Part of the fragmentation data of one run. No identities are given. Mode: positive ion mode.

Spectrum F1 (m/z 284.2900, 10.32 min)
+++ (above 20% of base peak): 224.0280,266.1375,267.2005. ++ (5-20%): 60.0440,100.1152,111.1420,134.9712,166.1234,177.1143,195.9341,200.0576,205.2046,210.1887,222.1615,224.9993,226.2470,238.1664,242.1548,248.2183,249.2357,252.1710,256.1815.

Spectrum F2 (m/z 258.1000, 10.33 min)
+++ (above 20% of base peak): 199.0457,214.1311,240.1380,241.1628. ++ (5-20%): 123.0322,127.9007,129.1113,130.1117,137.0854,149.0163,181.2232,198.1303,213.1396,224.1526,227.1882,239.2901. + (below 5%): 112.0253,147.9171,167.9257,186.1760,212.1338,226.0867.

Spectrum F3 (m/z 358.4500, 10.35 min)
+++ (above 20% of base peak): 269.9662,318.8564,328.8521. ++ (5-20%): 229.9246,267.9681,300.8438. + (below 5%): 227.9257,239.9186,316.8542,317.8604,327.8529.

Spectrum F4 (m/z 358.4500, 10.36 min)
+++ (above 20% of base peak): 182.0008,230.2870,298.1459,340.3836,341.2739. ++ (5-20%): 191.1899,195.1085,197.0977,259.1914,268.2566,269.0561,270.1343,281.2784,298.9669,300.9727,310.0468,314.2512,316.2925,322.3018,328.7226,330.9132,349.7516.

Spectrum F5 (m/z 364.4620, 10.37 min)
+++ (above 20% of base peak): 346.3883,347.2755. ++ (5-20%): 177.8287,205.1320,266.2672,276.0960,277.2690,278.0933,303.2661,305.2749,306.2108,307.2428,308.1717,320.2990,321.2717,322.3001,323.2572,332.3420,334.0349,334.6802,336.1740,348.3184.

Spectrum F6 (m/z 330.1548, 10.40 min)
+++ (above 20% of base peak): 186.1450,207.0815,268.2675,312.0054,313.2086. ++ (5-20%): 145.1263,165.0468,187.2000,206.0355,255.1913,256.2068,258.1877,267.1659,269.2250,270.2093,272.1543,286.1102,295.3159,298.3315. + (below 5%): 146.0276,169.1857,199.1332.

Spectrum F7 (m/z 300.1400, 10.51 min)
+++ (above 20% of base peak): 168.1500,177.1802,193.9929,196.8959,225.8988,272.3006,283.2003. ++ (5-20%): 77.9862,129.0185,153.1013,158.9505,162.1514,184.1912,199.1078,212.1853,231.2327,240.1778,243.2794.

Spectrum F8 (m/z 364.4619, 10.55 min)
+++ (above 20% of base peak): 277.2701,282.0846,304.3062,337.0338,346.2764,347.1786. ++ (5-20%): 109.1089,179.9526,181.1249,207.1248,220.1877,222.1036,278.7267,302.1982,305.2248,306.6789,318.3938,321.2035,328.2407,329.0480,334.2099,348.3244.

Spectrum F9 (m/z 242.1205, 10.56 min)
+++ (above 20% of base peak): 182.1170,200.0653,214.0165,224.1142,225.1333. ++ (5-20%): 123.1370,136.0201,139.9883,142.1294,159.0934,169.1180,183.1556,184.1464,189.1220,191.1129,199.1721,200.9317,206.0819. + (below 5%): 93.9761,95.1012,127.0217,186.0036.

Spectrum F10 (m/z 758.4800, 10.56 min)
+++ (above 20% of base peak): 184.0733,575.4269. ++ (5-20%): 221.0856,281.0518,283.2636,299.0606,341.0191,355.0687,359.0291,415.0376,699.4191. + (below 5%): 104.0652,106.1146,149.0451,196.2126,225.0417,354.2777,406.9761,429.0829,553.7533,570.3401,578.6729.

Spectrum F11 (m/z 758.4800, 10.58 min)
+++ (above 20% of base peak): 184.0211,281.0403,503.0611,673.5132,698.6763,699.3763,722.7524,740.5078,741.4665,758.4694. ++ (5-20%): 341.0547,429.0212,504.2290,505.1686,670.3405,672.6306,689.5916,690.5486,697.6157,700.8137,701.4819,739.4874.

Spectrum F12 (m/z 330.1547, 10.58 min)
+++ (above 20% of base peak): 330.1557. ++ (5-20%): 145.1045,186.0583. + (below 5%): 258.0980.

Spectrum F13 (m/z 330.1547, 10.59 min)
+++ (above 20% of base peak): 185.9789,207.1308,268.1656. ++ (5-20%): 137.0832,145.0706,187.1098,244.9229,254.1512,255.2630,258.0919,269.1532,270.0591,272.1515,294.1412,295.1234,311.1219,312.2071,313.2007. + (below 5%): 169.1139,197.0715,198.2159,242.1538.

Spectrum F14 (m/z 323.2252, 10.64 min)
+++ (above 20% of base peak): 263.1516,305.1667. ++ (5-20%): 122.9907,137.0367,181.1208,193.1156,209.1200,235.1258,245.1534,249.0328,261.0476,265.2266,277.2329,281.1184,287.2332,306.1659. + (below 5%): 97.1334,109.1323,125.0578,175.0534,224.1562,295.3166.

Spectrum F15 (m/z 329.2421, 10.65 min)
+++ (above 20% of base peak): 109.1165,122.9309,137.0204,181.0520,183.1308,186.0213,187.0016,197.1386,250.9389,253.0422,255.1133,258.0302,268.2227,269.1504,272.2329,283.2799,311.1587. ++ (5-20%): 195.0657,211.0946,239.2176,271.0887,273.1454.

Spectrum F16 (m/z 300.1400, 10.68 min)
+++ (above 20% of base peak): 258.0547,258.9624,272.1360,276.7220,282.2270,283.1706. ++ (5-20%): 152.0772,167.9724,188.8334,193.1700,212.2458,226.1703,245.0547,255.1042,265.0929,270.1296. + (below 5%): 170.0746,182.8903,188.0957,239.0126.

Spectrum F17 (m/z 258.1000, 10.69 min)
+++ (above 20% of base peak): 240.1023,241.1296. ++ (5-20%): 115.0808,130.9599,137.0968,187.1740,198.1032,199.1019,200.9243,216.9998,219.1904,229.8528,239.1245. + (below 5%): 127.0098,134.0683,155.1822,171.0666,180.1731,182.0465,184.1942,206.9688,222.9737.

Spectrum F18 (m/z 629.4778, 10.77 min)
+++ (above 20% of base peak): 436.3396,445.2537,544.3566,569.1769,571.3071,611.4125,612.4393. ++ (5-20%): 200.9680,323.1872,351.1519,395.2443,416.2162,427.4874,541.2568,545.1888,555.2933,566.2228,572.3362,573.3093,593.3087,597.4055,610.4005.

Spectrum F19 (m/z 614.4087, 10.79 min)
+++ (above 20% of base peak): 415.2079,596.3292,597.3440. ++ (5-20%): 227.2101,529.1570,530.1794,554.2665,555.4009,556.3343,579.4196,595.4260. + (below 5%): 371.2342,397.2634,509.3975,584.4159,585.3795,587.2974.

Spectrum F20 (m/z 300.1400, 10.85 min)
+++ (above 20% of base peak): 223.1286,224.0169,282.0444,283.0407. ++ (5-20%): 125.0153,154.0366,157.1661,168.0768,237.2149,239.0091,240.0816,240.9560,244.0302,254.2567,258.0617,259.0246,264.0454,272.2318. + (below 5%): 113.0187,128.1002,196.0590,210.9539.

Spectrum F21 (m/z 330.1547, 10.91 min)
+++ (above 20% of base peak): 186.0565,207.1350,268.2491,312.2067,313.1475. ++ (5-20%): 145.1639,245.0778,269.1821,270.0849,271.1582,272.1419,311.3324. + (below 5%): 74.1059,159.0978,159.9195,165.0927,187.0402,195.0600,198.0378,254.2105,288.1787,295.1581.

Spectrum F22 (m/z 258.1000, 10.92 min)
+++ (above 20% of base peak): 198.9746,240.1435,241.1643. ++ (5-20%): 111.1393,186.1449,189.8026,198.0231,199.9810,212.1720,213.1049,214.0038,218.1253,229.1048. + (below 5%): 70.0898,159.0101,168.1534,184.1172,186.9999,195.2026,214.9557,223.2387,230.0792.

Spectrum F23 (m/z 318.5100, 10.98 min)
+++ (above 20% of base peak): 95.0306,108.0451,127.0932,143.0621,222.1479,223.2824. ++ (5-20%): 79.1048,93.1268,109.0818,112.0675,121.0589,126.1321,128.1153,149.1427,159.1069,204.1677,219.2762,224.1545,260.0513,276.2315,296.3386,300.3301.

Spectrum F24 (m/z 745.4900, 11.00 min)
+++ (above 20% of base peak): 184.0736,219.1745. ++ (5-20%): 96.8887,226.8627,228.0185,264.1127,277.9875,278.1971,292.6959,444.6698,575.3888,595.8846,600.0353,631.2994,660.8972,667.4744.

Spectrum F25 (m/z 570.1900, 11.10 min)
+++ (above 20% of base peak): 373.0720,521.0578. ++ (5-20%): 371.0911,372.1779,477.3043,478.3229,505.0539,520.1538,551.3131,552.5838,553.4621. + (below 5%): 227.1898,264.1613,283.1455,357.0828,358.2667,416.2566,434.0865,437.1146,450.1904,476.3763,484.9257.

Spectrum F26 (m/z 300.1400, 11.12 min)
+++ (above 20% of base peak): 157.0511,182.1467,210.0856,240.0630,265.1684,282.2426,283.1244,284.1469. ++ (5-20%): 83.0817,127.8818,153.1683,164.8668,168.0326,179.0828,179.9369,201.0255,212.0882,241.0529,254.1547,256.1101,258.1783,264.0897.

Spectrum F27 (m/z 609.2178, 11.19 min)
+++ (above 20% of base peak): 549.1209,550.1407,551.2943,571.9476,573.5750,590.3655,591.4803,592.4434. ++ (5-20%): 309.2640,331.0914,407.4402,473.2199,479.2157,495.2177,503.3786,519.3026,524.1465,552.3176,553.2158,563.3790,579.7308,600.5881.

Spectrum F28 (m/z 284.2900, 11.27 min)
+++ (above 20% of base peak): 88.0053,102.0279,116.1390,130.0639,144.1031,172.1915,186.0980,200.0667,214.2269,242.2105,266.2523. ++ (5-20%): 100.0580,121.1100,123.1189,135.1412,158.0403,194.1523,216.0562,224.0987,226.2464,240.0199,267.2289.

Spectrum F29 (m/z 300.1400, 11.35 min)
+++ (above 20% of base peak): 168.1065,241.1600,254.1149,282.1798,283.2768,300.1424. ++ (5-20%): 106.0177,138.1379,177.0953,200.0294,209.0142,211.2136,214.7897,240.1865,241.9415,257.2944,258.0935,265.2591,281.2714. + (below 5%): 99.0018,122.9334,134.9814.

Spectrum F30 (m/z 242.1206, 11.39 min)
+++ (above 20% of base peak): 181.9040,223.2596,224.1863,225.2101. ++ (5-20%): 109.1354,111.0999,138.0574,154.0050,169.0919,182.9823,184.1101,198.9706,199.8697,201.0971,212.0053,214.9129. + (below 5%): 98.0746,136.0979,139.0516,159.0912,172.1354,205.0986.

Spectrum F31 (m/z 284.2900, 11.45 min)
+++ (above 20% of base peak): 248.1843,266.0973,267.1444. ++ (5-20%): 89.0023,116.1426,128.1322,133.0291,153.1676,178.1294,185.9601,199.0562,199.9259,224.0340,225.1803,239.0967,240.1024,242.0934,243.0374,256.1999. + (below 5%): 118.9399,125.0991,165.1023.

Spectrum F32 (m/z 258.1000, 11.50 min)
+++ (above 20% of base peak): 199.1098,240.1549,241.2121. ++ (5-20%): 81.0949,139.1836,185.9547,190.1029,200.1280,216.1641,216.9952,222.1555,223.2006,230.1291. + (below 5%): 116.9154,146.0040,165.0855,168.1782,171.1012,182.1827,229.2424,233.1818,242.1216.

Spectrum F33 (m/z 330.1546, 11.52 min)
+++ (above 20% of base peak): 185.9294,207.1287,268.2763,312.3513,313.0975. ++ (5-20%): 239.2323,256.1015,267.0597,270.0887,272.2587,295.1823. + (below 5%): 123.0121,145.0556,165.0202,169.0255,205.9080,250.0276,253.0995,257.9967,284.0422,315.3518,321.0740.

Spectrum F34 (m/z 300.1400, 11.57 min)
+++ (above 20% of base peak): 244.1779,282.2302,283.1980. ++ (5-20%): 100.1185,127.0109,129.0006,136.1273,138.0908,153.0782,166.1515,182.2111,187.0075,209.0333,215.0173,219.1688,225.1479,240.2107,241.0871,258.2535,286.2426. + (below 5%): 123.0854,252.9719.

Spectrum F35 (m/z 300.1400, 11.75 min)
+++ (above 20% of base peak): 240.1271,282.1372,283.1296. ++ (5-20%): 127.9995,140.0733,141.1741,163.0532,165.8629,171.2121,198.0755,203.1134,229.2008,233.1023,238.0827,241.2657,254.1693,259.1045,265.1607,270.0620. + (below 5%): 137.0770,154.1330,272.0127.

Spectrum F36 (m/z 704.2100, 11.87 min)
+++ (above 20% of base peak): 297.1572,355.0467,357.0762,371.0475,373.0897,429.0432,430.1052,430.9991,445.1426,446.1202,447.0394,653.0068,669.0200,686.4792. ++ (5-20%): 184.0935,224.9288,372.0172,518.8175,619.4394,644.3992,667.6389,685.8470.

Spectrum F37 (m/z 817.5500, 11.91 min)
+++ (above 20% of base peak): 576.1159,632.1626. ++ (5-20%): 219.0565,688.1700. + (below 5%): 538.2448,630.8944,800.5822.

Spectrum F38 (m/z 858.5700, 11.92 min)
+++ (above 20% of base peak): 184.0168,276.9173,569.6347,572.4193,602.3530,622.3218,640.4385,673.8143,718.4756,722.0479,737.3220,760.6355,773.3122,774.0206,798.2193,801.1492,802.4008,813.5511,822.7678,839.9316,840.6064,850.6092.

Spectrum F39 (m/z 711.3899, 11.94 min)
+++ (above 20% of base peak): 653.3094. ++ (5-20%): 626.1844,693.4187,694.4020,711.3824. + (below 5%): 249.0463,348.2957,371.0737,385.1319,454.2514,457.2259,505.0836,522.9966,574.9777,602.8641,607.2526,613.6578,651.2893,675.3373,679.2184,692.6238,702.4009.

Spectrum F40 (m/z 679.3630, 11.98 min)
+++ (above 20% of base peak): 621.2719,623.3831,661.4656,662.4252. ++ (5-20%): 184.0726,397.1299,403.1916,531.2195,549.2122,565.3019,573.2701,594.1133,595.1749,603.6631,605.2496,616.2227,619.3148,620.1588,633.5342,643.3073,660.3864,663.3798.

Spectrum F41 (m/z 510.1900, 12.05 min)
+++ (above 20% of base peak): 223.0521,224.0553,279.1144,453.1228,454.1261,510.1884. ++ (5-20%): 241.0626,280.1178,297.1251,298.1285,397.0602,398.0637. + (below 5%): 143.0856,159.0805,175.0155,205.0416,231.0783,242.0661,267.1149,359.0836.

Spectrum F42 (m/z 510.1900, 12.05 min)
+++ (above 20% of base peak): 453.0807,454.0554,461.0403. ++ (5-20%): 222.9898,279.0645,397.0009. + (below 5%): 223.9980,237.0335,238.0410,239.0377,241.0085,280.0749,297.1750,398.0098.

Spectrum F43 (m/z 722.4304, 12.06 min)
+++ (above 20% of base peak): 637.1942,654.3732,659.3143,662.3988,703.5589,704.7177,705.5396. ++ (5-20%): 273.2000,406.2708,460.4450,546.7050,619.2770,621.3782,632.6989,661.3532,664.1609,676.2457,681.0583,692.7489,711.3091,713.1401,714.7007.

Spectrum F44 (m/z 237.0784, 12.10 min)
+++ (above 20% of base peak): 104.0914,177.1734,179.1617,219.1992. ++ (5-20%): 105.0941,123.0282,159.1622,163.9351,164.8254,207.1216,220.0731. + (below 5%): 136.0158,153.1644,163.1814,201.2055.

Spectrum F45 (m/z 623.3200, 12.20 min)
+++ (above 20% of base peak): 433.1543,434.1574,623.3174. ++ (5-20%): 435.1598. + (below 5%): 147.1168,148.1201,189.1641,190.1677,223.0527,239.0466,244.9975,279.1143,295.1108,296.1118,321.0265,322.0310,352.1769,377.0915,378.0948,510.1888,511.1914,566.2518.

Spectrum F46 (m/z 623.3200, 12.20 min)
+++ (above 20% of base peak): 434.1206,510.1520,511.1475,566.2484,567.1896. ++ (5-20%): 271.1458,272.1761,273.1730,279.1407,335.0646,336.1266,337.2059,433.1078,435.0687. + (below 5%): 216.0630,241.1410,242.1652,243.1210,280.0918,377.0269,509.1515,565.3392.

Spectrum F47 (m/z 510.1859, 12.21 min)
+++ (above 20% of base peak): 223.0524,237.0797,238.0803,239.0761,454.1261,510.1883. ++ (5-20%): 224.0552,279.1139,280.1179,397.0598,453.1223. + (below 5%): 98.1246,161.9882,181.7836,241.0632,242.0634,298.1309,311.0977,313.0973,336.8651,398.0607,460.1649.

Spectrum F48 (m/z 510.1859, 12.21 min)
+++ (above 20% of base peak): 454.0998,461.0497. ++ (5-20%): 237.0903,238.0187,239.1716,453.1722. + (below 5%): 223.0399,224.0649,279.1025,280.2187,313.2108,397.0733,398.2021,459.4428,493.4860.

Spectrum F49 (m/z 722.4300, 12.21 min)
+++ (above 20% of base peak): 102.1276. + (below 5%): 103.9372,122.9188,133.0875,168.9535,184.0733,187.9748,240.3021,243.1006,291.2312,308.1123,453.0941,474.2536,683.8646.

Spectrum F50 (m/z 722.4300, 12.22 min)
+++ (above 20% of base peak): 662.4180,704.5882,705.3762. ++ (5-20%): 184.1251,291.2029,299.3258,317.2229,387.2259,471.2384,537.4286,563.3235,586.2466,637.1245,659.5221,664.3708,665.3582,677.7467,686.2133,703.6039. + (below 5%): 335.3241,441.6950,661.3593.

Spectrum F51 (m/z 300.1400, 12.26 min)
+++ (above 20% of base peak): 152.9945,182.0883,218.1205,241.0095,244.2005,272.1381,283.0828. ++ (5-20%): 110.9948,121.0120,130.0900,131.1709,151.9528,164.9310,178.0720,211.7725,225.1532,232.1768,242.2090,255.1231,258.2502,265.1740,271.2522.

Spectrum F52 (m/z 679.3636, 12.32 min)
+++ (above 20% of base peak): 594.2900,621.3093,623.2827,661.1923,662.3162,679.3655. ++ (5-20%): 183.9681,234.9549,435.3329,445.2197,461.2882,549.3153,561.4587,567.3030,605.3777,616.5046,618.5431,619.4376,620.3424,635.2905,643.2683,651.4538.

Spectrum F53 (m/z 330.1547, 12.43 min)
+++ (above 20% of base peak): 185.9989,207.1360,268.2049,272.1772,313.1180. ++ (5-20%): 145.0923,148.0424,187.0794,258.1479,269.1161,270.1141,274.1879,302.7029,311.1633,312.1584. + (below 5%): 97.1059,138.9509,155.0218,242.0407,254.1104,284.1830,295.1079.

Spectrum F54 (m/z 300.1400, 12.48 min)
+++ (above 20% of base peak): 240.0434,282.3344,283.2048. ++ (5-20%): 109.0081,113.0538,116.9327,123.0933,129.0873,137.1370,140.0909,143.1764,187.1343,209.0418,217.0175,218.0927,223.0806,225.2547,241.1857,254.1214,258.0750,265.1676,272.1375.

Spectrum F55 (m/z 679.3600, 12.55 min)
+++ (above 20% of base peak): 619.3312,623.3900,661.4005,662.3986. ++ (5-20%): 491.4564,521.3611,535.2202,559.3445,561.1496,567.3338,591.4515,594.0242,594.8414,596.1995,601.6894,605.4223,621.1693,640.9950,643.2601,644.4963,652.6447,660.6794.

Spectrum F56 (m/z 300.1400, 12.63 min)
+++ (above 20% of base peak): 282.2747,283.2036. ++ (5-20%): 140.9976,143.9999,154.9217,168.0018,170.1992,180.8601,199.0907,239.1461,240.0626,251.1492,254.2110,264.0169,265.2492. + (below 5%): 102.1111,137.1463,165.2014,183.0314,223.2083,258.1188,277.8587.

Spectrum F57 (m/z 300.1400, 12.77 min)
+++ (above 20% of base peak): 100.0602,236.9372,252.1897,272.3223,282.3129,283.1499. ++ (5-20%): 108.1179,114.0473,123.0533,168.1441,171.1007,215.7505,241.1186,253.1269,256.0027,264.2113,268.3054. + (below 5%): 81.0029,176.0204,182.7812.

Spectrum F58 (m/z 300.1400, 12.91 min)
+++ (above 20% of base peak): 155.1589,168.0529,255.2109,282.1973,283.1799. ++ (5-20%): 74.0760,101.0871,138.8585,141.1056,184.1530,189.1698,196.2362,206.9151,212.0634,214.9201,223.2473,224.9114,237.1575,241.2470,256.2489,264.2207,265.1149.

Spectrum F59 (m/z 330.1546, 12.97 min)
+++ (above 20% of base peak): 186.1040,207.0322,268.2787. ++ (5-20%): 244.9486,258.1347,270.1998,272.1906,311.3517,312.2171,313.1067. + (below 5%): 145.1192,165.1422,169.1765,181.0775,182.1684,186.9566,188.0635,243.1609,256.1912,267.1991,269.1609,295.1607.

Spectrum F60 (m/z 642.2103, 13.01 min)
+++ (above 20% of base peak): 237.0795,281.0517,355.0701. ++ (5-20%): 218.0204,223.0632,259.0818,266.9987,285.0089,299.0623,341.0180,359.0303,400.9714,572.1776. + (below 5%): 161.8208,294.2845,376.8942,584.5226.

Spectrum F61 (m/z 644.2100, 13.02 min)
+++ (above 20% of base peak): 357.1031,371.1058,373.0818,447.1248,594.4317,595.1276,609.1471. ++ (5-20%): 222.9664,224.0167,225.1066,355.0832,356.0931,372.0528,445.0845,446.0149,592.9686,627.5248. + (below 5%): 459.2251,579.1143,583.6168,585.3872,626.7911.

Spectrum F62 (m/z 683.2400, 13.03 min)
+++ (above 20% of base peak): 297.2746,343.1519,357.1178,383.2091,384.1441,403.1368,493.2888,568.4637,571.3875,589.1629,595.2236,597.9875,598.9063,623.2203,625.2682,627.4101,647.2681,655.8242,665.1804,666.2906. ++ (5-20%): 416.3106,622.4363.

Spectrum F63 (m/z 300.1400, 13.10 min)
+++ (above 20% of base peak): 142.1724,212.0782,239.8588,265.2277,271.9460,282.1869,283.2460. ++ (5-20%): 166.0864,195.1690,204.1835,211.1494,230.1583,236.2080,240.8699,242.1653,256.1678,259.2104,264.1700,269.2083. + (below 5%): 112.0824,167.9961,184.1888.

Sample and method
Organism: Homo sapiens
Instrument: LTQ Velos ETD
Sample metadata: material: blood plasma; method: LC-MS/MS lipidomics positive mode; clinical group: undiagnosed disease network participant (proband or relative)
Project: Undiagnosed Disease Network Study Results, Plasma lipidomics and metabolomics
